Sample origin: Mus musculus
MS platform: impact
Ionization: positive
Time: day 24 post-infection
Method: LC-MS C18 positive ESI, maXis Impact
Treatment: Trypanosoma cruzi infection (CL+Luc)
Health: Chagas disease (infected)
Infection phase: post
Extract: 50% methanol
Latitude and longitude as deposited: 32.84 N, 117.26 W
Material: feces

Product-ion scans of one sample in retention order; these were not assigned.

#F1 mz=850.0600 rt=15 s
mz=147.117 | h=0.12
mz=807.999 | h=1.00
mz=809.000 | h=0.16

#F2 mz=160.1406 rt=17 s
mz=83.055 | h=0.22
mz=85.020 | h=0.22
mz=101.066 | h=0.64
mz=103.030 | h=0.36
mz=115.029 | h=0.28
mz=121.040 | h=0.40
mz=133.040 | h=0.72
mz=151.050 | h=0.28
mz=156.979 | h=0.25
mz=160.138 | h=1.00

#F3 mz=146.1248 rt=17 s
mz=70.073 | h=0.08
mz=84.051 | h=0.54
mz=84.087 | h=1.00
mz=85.035 | h=0.05
mz=85.094 | h=0.10
mz=87.050 | h=0.16
mz=100.118 | h=0.33
mz=146.125 | h=0.10

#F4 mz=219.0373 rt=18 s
mz=101.014 | h=0.75
mz=119.024 | h=1.00
mz=129.009 | h=0.81
mz=131.023 | h=0.33
mz=137.033 | h=0.35
mz=143.024 | h=0.37
mz=147.019 | h=0.99
mz=161.036 | h=0.29
mz=162.999 | h=0.44
mz=189.042 | h=0.23

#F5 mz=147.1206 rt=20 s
mz=84.051 | h=0.58
mz=84.087 | h=1.00
mz=85.094 | h=0.14
mz=86.999 | h=0.05
mz=87.051 | h=0.13
mz=100.118 | h=0.22
mz=102.061 | h=0.04
mz=105.008 | h=0.06

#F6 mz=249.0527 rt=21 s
mz=101.014 | h=0.40
mz=119.024 | h=0.60
mz=129.008 | h=0.71
mz=131.024 | h=0.20
mz=137.035 | h=0.15
mz=143.024 | h=0.58
mz=147.019 | h=1.00
mz=149.017 | h=0.15
mz=161.034 | h=0.65
mz=173.034 | h=0.18

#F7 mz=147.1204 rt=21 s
mz=70.074 | h=0.05
mz=84.051 | h=0.91
mz=84.087 | h=1.00
mz=84.966 | h=0.05
mz=85.035 | h=0.05
mz=85.094 | h=0.21
mz=87.050 | h=0.12
mz=100.117 | h=0.41
mz=102.060 | h=0.07
mz=105.009 | h=0.06

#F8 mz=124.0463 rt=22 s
mz=78.039 | h=0.46
mz=79.046 | h=0.10
mz=80.056 | h=0.77
mz=81.054 | h=0.05
mz=84.966 | h=0.16
mz=96.050 | h=0.47
mz=102.976 | h=0.05
mz=124.045 | h=1.00

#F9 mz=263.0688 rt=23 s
mz=119.024 | h=0.13
mz=122.076 | h=1.00
mz=129.009 | h=0.13
mz=131.024 | h=0.09
mz=143.024 | h=0.11
mz=144.052 | h=0.41
mz=147.019 | h=0.18
mz=155.024 | h=0.14
mz=161.034 | h=0.11
mz=173.033 | h=0.22

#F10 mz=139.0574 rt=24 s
mz=81.051 | h=0.15
mz=93.051 | h=1.00
mz=94.054 | h=0.11
mz=95.066 | h=0.19
mz=110.041 | h=0.38
mz=119.040 | h=0.41
mz=121.045 | h=0.67
mz=122.048 | h=0.07
mz=137.051 | h=0.77
mz=139.056 | h=0.14

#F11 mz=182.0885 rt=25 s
mz=91.060 | h=1.00
mz=95.055 | h=0.45
mz=107.055 | h=0.20
mz=118.071 | h=0.11
mz=119.055 | h=0.69
mz=123.050 | h=0.63
mz=131.024 | h=0.10
mz=136.081 | h=0.80
mz=149.034 | h=0.14
mz=153.020 | h=0.09

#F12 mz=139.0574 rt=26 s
mz=66.041 | h=0.06
mz=82.047 | h=0.08
mz=93.051 | h=1.00
mz=94.047 | h=0.16
mz=95.066 | h=0.15
mz=110.040 | h=0.57
mz=119.041 | h=0.62
mz=121.045 | h=0.80
mz=137.051 | h=0.90
mz=139.055 | h=0.17

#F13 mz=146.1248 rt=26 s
mz=70.072 | h=0.10
mz=84.051 | h=0.27
mz=84.087 | h=0.41
mz=85.094 | h=0.32
mz=86.101 | h=0.07
mz=100.118 | h=1.00

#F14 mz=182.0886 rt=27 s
mz=91.060 | h=1.00
mz=95.055 | h=0.43
mz=105.050 | h=0.17
mz=107.054 | h=0.17
mz=118.070 | h=0.07
mz=119.054 | h=0.57
mz=123.049 | h=0.41
mz=131.024 | h=0.08
mz=136.081 | h=0.61
mz=149.034 | h=0.09

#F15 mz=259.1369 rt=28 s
mz=84.087 | h=1.00
mz=86.103 | h=0.08
mz=114.061 | h=0.07
mz=131.026 | h=0.08
mz=142.055 | h=0.12
mz=149.034 | h=0.10
mz=168.107 | h=0.18
mz=170.086 | h=0.18
mz=195.117 | h=0.50
mz=213.128 | h=0.49

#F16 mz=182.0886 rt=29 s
mz=91.060 | h=1.00
mz=95.055 | h=0.49
mz=105.050 | h=0.14
mz=107.054 | h=0.22
mz=118.070 | h=0.10
mz=119.055 | h=0.66
mz=123.049 | h=0.47
mz=131.024 | h=0.08
mz=136.081 | h=0.68
mz=149.035 | h=0.09

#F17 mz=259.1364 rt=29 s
mz=84.087 | h=1.00
mz=114.061 | h=0.09
mz=131.023 | h=0.07
mz=142.055 | h=0.08
mz=149.037 | h=0.06
mz=168.106 | h=0.20
mz=170.087 | h=0.20
mz=195.117 | h=0.49
mz=213.127 | h=0.45
mz=231.040 | h=0.07

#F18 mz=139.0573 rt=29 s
mz=82.046 | h=0.09
mz=92.030 | h=0.08
mz=93.050 | h=0.17
mz=94.046 | h=0.15
mz=110.041 | h=0.54
mz=111.042 | h=0.06
mz=119.041 | h=0.52
mz=120.044 | h=0.10
mz=121.045 | h=0.12
mz=137.051 | h=1.00

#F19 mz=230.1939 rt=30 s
mz=98.999 | h=0.09
mz=100.081 | h=1.00
mz=105.009 | h=0.13
mz=114.097 | h=0.13
mz=117.009 | h=0.11
mz=184.139 | h=0.10
mz=187.012 | h=0.11
mz=205.025 | h=0.19
mz=206.028 | h=0.08
mz=230.190 | h=0.24

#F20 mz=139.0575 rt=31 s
mz=93.051 | h=0.36
mz=94.047 | h=0.15
mz=95.065 | h=0.13
mz=103.060 | h=0.09
mz=105.050 | h=0.09
mz=110.039 | h=0.55
mz=111.044 | h=0.09
mz=119.041 | h=0.48
mz=121.045 | h=0.20
mz=137.051 | h=1.00

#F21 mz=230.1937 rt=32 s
mz=84.087 | h=0.09
mz=86.101 | h=0.06
mz=100.081 | h=1.00
mz=114.096 | h=0.13
mz=117.008 | h=0.07
mz=131.026 | h=0.07
mz=143.123 | h=0.06
mz=177.030 | h=0.07
mz=187.010 | h=0.06
mz=205.022 | h=0.09

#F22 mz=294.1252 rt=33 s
mz=88.045 | h=0.21
mz=96.050 | h=0.20
mz=102.098 | h=0.11
mz=126.060 | h=0.36
mz=132.107 | h=0.13
mz=138.061 | h=1.00
mz=144.070 | h=0.41
mz=144.108 | h=0.14
mz=152.063 | h=0.10
mz=230.145 | h=0.13

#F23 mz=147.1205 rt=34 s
mz=70.073 | h=0.07
mz=84.051 | h=1.00
mz=84.087 | h=0.71
mz=85.092 | h=0.12
mz=87.049 | h=0.07
mz=91.060 | h=0.12
mz=100.117 | h=0.21
mz=102.061 | h=0.07
mz=128.056 | h=0.06
mz=130.055 | h=0.12

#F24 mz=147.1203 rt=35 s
mz=74.032 | h=0.05
mz=84.051 | h=1.00
mz=84.087 | h=0.86
mz=85.093 | h=0.17
mz=87.051 | h=0.08
mz=91.058 | h=0.05
mz=100.118 | h=0.21
mz=128.054 | h=0.06
mz=130.057 | h=0.05

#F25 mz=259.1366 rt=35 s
mz=84.087 | h=1.00
mz=86.101 | h=0.22
mz=130.054 | h=0.17
mz=130.091 | h=0.12
mz=142.056 | h=0.14
mz=168.106 | h=0.13
mz=170.086 | h=0.18
mz=195.118 | h=0.49
mz=213.127 | h=0.41
mz=254.057 | h=0.15

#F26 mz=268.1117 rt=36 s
mz=84.087 | h=0.15
mz=110.077 | h=0.11
mz=136.067 | h=1.00
mz=137.052 | h=0.36
mz=137.112 | h=0.34
mz=150.059 | h=0.13
mz=152.061 | h=0.17
mz=216.997 | h=0.10
mz=221.169 | h=0.45
mz=266.189 | h=0.19

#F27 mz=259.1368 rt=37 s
mz=84.087 | h=1.00
mz=86.102 | h=0.16
mz=114.060 | h=0.11
mz=142.054 | h=0.10
mz=168.105 | h=0.14
mz=170.086 | h=0.10
mz=195.115 | h=0.40
mz=213.129 | h=0.38
mz=236.047 | h=0.08
mz=254.058 | h=0.18

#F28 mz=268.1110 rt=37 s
mz=84.086 | h=0.12
mz=110.077 | h=0.13
mz=136.067 | h=1.00
mz=137.050 | h=0.27
mz=137.112 | h=0.35
mz=150.060 | h=0.13
mz=152.062 | h=0.13
mz=205.174 | h=0.07
mz=221.169 | h=0.36
mz=266.191 | h=0.18

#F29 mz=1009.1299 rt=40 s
mz=88.118 | h=0.35
mz=922.010 | h=1.00
mz=923.012 | h=0.20

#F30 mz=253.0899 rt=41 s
mz=84.088 | h=0.11
mz=118.070 | h=0.12
mz=136.067 | h=1.00
mz=137.052 | h=0.50
mz=144.050 | h=0.18
mz=149.076 | h=0.17
mz=161.075 | h=0.14
mz=162.058 | h=0.13
mz=163.056 | h=0.11
mz=219.035 | h=0.13

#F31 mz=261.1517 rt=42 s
mz=70.073 | h=0.12
mz=84.087 | h=1.00
mz=86.103 | h=0.39
mz=114.062 | h=0.11
mz=166.074 | h=0.14
mz=170.084 | h=0.17
mz=195.116 | h=0.42
mz=213.125 | h=0.25
mz=246.090 | h=0.35
mz=254.059 | h=0.18

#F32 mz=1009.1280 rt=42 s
mz=88.118 | h=0.39
mz=922.010 | h=1.00
mz=923.015 | h=0.21

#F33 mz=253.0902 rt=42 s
mz=84.087 | h=0.11
mz=136.067 | h=1.00
mz=137.052 | h=0.42
mz=144.048 | h=0.12
mz=149.076 | h=0.29
mz=161.075 | h=0.21
mz=163.054 | h=0.20
mz=193.067 | h=0.12
mz=208.067 | h=0.11
mz=253.088 | h=0.14

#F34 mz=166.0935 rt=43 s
mz=91.060 | h=0.09
mz=93.075 | h=0.06
mz=95.055 | h=0.06
mz=103.060 | h=0.72
mz=104.063 | h=0.06
mz=105.050 | h=0.13
mz=120.086 | h=1.00
mz=121.089 | h=0.06

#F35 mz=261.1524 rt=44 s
mz=84.087 | h=1.00
mz=86.104 | h=0.36
mz=114.061 | h=0.10
mz=147.020 | h=0.10
mz=148.064 | h=0.12
mz=166.078 | h=0.14
mz=170.086 | h=0.10
mz=195.118 | h=0.15
mz=213.128 | h=0.31
mz=246.090 | h=0.16

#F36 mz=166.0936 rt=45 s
mz=79.061 | h=0.06
mz=91.060 | h=0.06
mz=93.076 | h=0.06
mz=95.055 | h=0.05
mz=103.060 | h=0.73
mz=104.064 | h=0.05
mz=105.050 | h=0.11
mz=120.086 | h=1.00
mz=121.090 | h=0.07

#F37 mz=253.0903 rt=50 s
mz=118.071 | h=0.46
mz=136.068 | h=1.00
mz=137.052 | h=0.75
mz=144.050 | h=0.31
mz=149.076 | h=0.56
mz=150.060 | h=0.18
mz=161.076 | h=0.45
mz=163.056 | h=0.37
mz=193.066 | h=0.31
mz=207.083 | h=0.17

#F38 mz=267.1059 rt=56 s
mz=92.057 | h=0.06
mz=119.055 | h=0.06
mz=120.050 | h=1.00
mz=120.086 | h=0.52
mz=121.053 | h=0.07
mz=122.077 | h=0.09
mz=123.048 | h=0.15
mz=137.113 | h=0.06
mz=152.061 | h=0.47
mz=153.046 | h=0.26

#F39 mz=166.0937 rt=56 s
mz=79.061 | h=0.05
mz=91.060 | h=0.07
mz=93.076 | h=0.07
mz=95.055 | h=0.05
mz=103.060 | h=0.75
mz=104.063 | h=0.06
mz=105.050 | h=0.11
mz=120.086 | h=1.00
mz=121.089 | h=0.07

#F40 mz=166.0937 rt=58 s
mz=77.045 | h=0.04
mz=79.061 | h=0.05
mz=91.060 | h=0.07
mz=93.076 | h=0.07
mz=95.055 | h=0.05
mz=103.060 | h=0.75
mz=104.063 | h=0.06
mz=105.051 | h=0.13
mz=120.086 | h=1.00
mz=121.089 | h=0.06

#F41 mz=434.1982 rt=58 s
mz=127.090 | h=0.30
mz=169.102 | h=1.00
mz=201.073 | h=0.69
mz=240.174 | h=0.17
mz=272.148 | h=0.20
mz=289.172 | h=0.19
mz=306.132 | h=0.25
mz=323.162 | h=0.40
mz=392.182 | h=0.51
mz=416.183 | h=0.31

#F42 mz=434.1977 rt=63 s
mz=127.093 | h=0.14
mz=169.102 | h=0.44
mz=201.074 | h=0.35
mz=257.199 | h=0.08
mz=272.147 | h=0.08
mz=306.133 | h=0.08
mz=323.159 | h=0.13
mz=392.183 | h=0.19
mz=416.184 | h=0.09
mz=434.191 | h=1.00

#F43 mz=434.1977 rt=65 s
mz=127.091 | h=0.15
mz=169.102 | h=0.42
mz=201.074 | h=0.29
mz=257.199 | h=0.11
mz=272.145 | h=0.08
mz=306.134 | h=0.09
mz=323.158 | h=0.17
mz=392.181 | h=0.18
mz=416.183 | h=0.13
mz=434.192 | h=1.00

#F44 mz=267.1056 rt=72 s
mz=92.055 | h=0.07
mz=120.050 | h=1.00
mz=121.053 | h=0.10
mz=123.049 | h=0.22

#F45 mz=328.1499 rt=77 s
mz=70.072 | h=0.07
mz=86.101 | h=0.07
mz=110.074 | h=0.17
mz=116.075 | h=0.14
mz=120.088 | h=0.14
mz=132.085 | h=1.00
mz=133.090 | h=0.19
mz=178.092 | h=0.09
mz=196.065 | h=0.12
mz=219.038 | h=0.07

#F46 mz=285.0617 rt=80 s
mz=84.088 | h=0.06
mz=118.071 | h=0.15
mz=130.071 | h=0.10
mz=132.086 | h=0.09
mz=144.087 | h=0.24
mz=146.066 | h=1.00
mz=147.067 | h=0.07
mz=159.096 | h=0.15
mz=188.075 | h=0.81
mz=189.077 | h=0.08

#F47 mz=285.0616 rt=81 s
mz=118.069 | h=0.16
mz=130.069 | h=0.13
mz=132.087 | h=0.16
mz=144.085 | h=0.28
mz=146.065 | h=0.92
mz=147.069 | h=0.14
mz=159.096 | h=0.17
mz=170.066 | h=0.11
mz=188.075 | h=1.00
mz=189.081 | h=0.09

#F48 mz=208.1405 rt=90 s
mz=103.060 | h=0.15
mz=107.055 | h=0.15
mz=116.055 | h=0.10
mz=128.054 | h=0.09
mz=134.066 | h=0.10
mz=144.050 | h=0.34
mz=146.065 | h=0.10
mz=148.046 | h=0.16
mz=162.061 | h=1.00
mz=174.988 | h=0.08

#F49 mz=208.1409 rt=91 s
mz=103.060 | h=0.20
mz=107.054 | h=0.20
mz=128.054 | h=0.08
mz=131.052 | h=0.12
mz=144.049 | h=0.59
mz=146.065 | h=0.30
mz=148.044 | h=0.18
mz=162.060 | h=1.00
mz=163.062 | h=0.09
mz=208.140 | h=0.08

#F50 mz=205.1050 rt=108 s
mz=115.060 | h=0.20
mz=118.071 | h=0.89
mz=130.069 | h=0.28
mz=132.086 | h=0.26
mz=142.071 | h=0.29
mz=143.077 | h=0.44
mz=144.086 | h=0.44
mz=146.065 | h=1.00
mz=159.098 | h=0.19
mz=162.060 | h=0.19

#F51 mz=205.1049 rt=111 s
mz=117.063 | h=0.13
mz=118.071 | h=1.00
mz=130.071 | h=0.15
mz=132.086 | h=0.24
mz=142.070 | h=0.21
mz=143.078 | h=0.51
mz=144.085 | h=0.41
mz=146.065 | h=0.74
mz=170.065 | h=0.13
mz=188.075 | h=0.14

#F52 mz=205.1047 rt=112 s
mz=115.060 | h=0.25
mz=118.070 | h=1.00
mz=130.070 | h=0.22
mz=132.086 | h=0.27
mz=142.071 | h=0.24
mz=143.078 | h=0.47
mz=144.086 | h=0.41
mz=146.065 | h=0.88
mz=159.098 | h=0.20
mz=170.066 | h=0.22

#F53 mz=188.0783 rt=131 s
mz=91.061 | h=0.18
mz=115.059 | h=0.29
mz=117.066 | h=0.12
mz=118.070 | h=1.00
mz=142.070 | h=0.28
mz=143.078 | h=0.81
mz=144.086 | h=0.27
mz=146.065 | h=0.34
mz=155.064 | h=0.08
mz=170.065 | h=0.13

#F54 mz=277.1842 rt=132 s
mz=70.072 | h=0.08
mz=82.072 | h=0.11
mz=100.081 | h=1.00
mz=102.097 | h=0.07
mz=118.092 | h=0.92
mz=123.084 | h=0.07
mz=128.075 | h=0.06
mz=136.081 | h=0.21
mz=144.087 | h=0.14
mz=188.074 | h=0.07

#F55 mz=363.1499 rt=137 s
mz=72.089 | h=0.07
mz=86.040 | h=0.10
mz=87.104 | h=0.07
mz=121.107 | h=0.08
mz=167.111 | h=0.10
mz=232.110 | h=0.09
mz=260.106 | h=0.24
mz=278.120 | h=0.29
mz=304.099 | h=1.00
mz=305.098 | h=0.14

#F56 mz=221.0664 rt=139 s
mz=80.055 | h=0.07
mz=107.066 | h=0.35
mz=108.074 | h=0.80
mz=146.071 | h=0.05
mz=169.068 | h=0.06
mz=170.077 | h=0.11
mz=185.087 | h=0.68
mz=186.094 | h=1.00
mz=187.098 | h=0.13
mz=221.063 | h=0.19

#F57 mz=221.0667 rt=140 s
mz=81.063 | h=0.05
mz=84.089 | h=0.05
mz=107.066 | h=0.35
mz=108.074 | h=0.78
mz=159.085 | h=0.08
mz=169.070 | h=0.07
mz=170.078 | h=0.07
mz=185.087 | h=0.85
mz=186.095 | h=1.00
mz=187.102 | h=0.05

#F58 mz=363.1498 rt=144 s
mz=86.041 | h=0.17
mz=111.061 | h=0.11
mz=144.087 | h=0.09
mz=150.061 | h=0.08
mz=167.114 | h=0.10
mz=176.080 | h=0.08
mz=260.107 | h=0.34
mz=278.116 | h=0.44
mz=304.096 | h=1.00
mz=305.101 | h=0.12

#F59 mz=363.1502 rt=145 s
mz=86.041 | h=0.15
mz=113.078 | h=0.04
mz=150.060 | h=0.05
mz=176.077 | h=0.06
mz=232.114 | h=0.08
mz=260.107 | h=0.29
mz=278.117 | h=0.43
mz=304.096 | h=1.00
mz=305.098 | h=0.16

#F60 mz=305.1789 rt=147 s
mz=86.102 | h=0.13
mz=100.081 | h=1.00
mz=125.064 | h=0.20
mz=132.108 | h=0.12
mz=137.113 | h=0.40
mz=143.074 | h=0.13
mz=146.086 | h=0.38
mz=221.169 | h=0.20
mz=264.214 | h=0.24
mz=266.190 | h=0.11
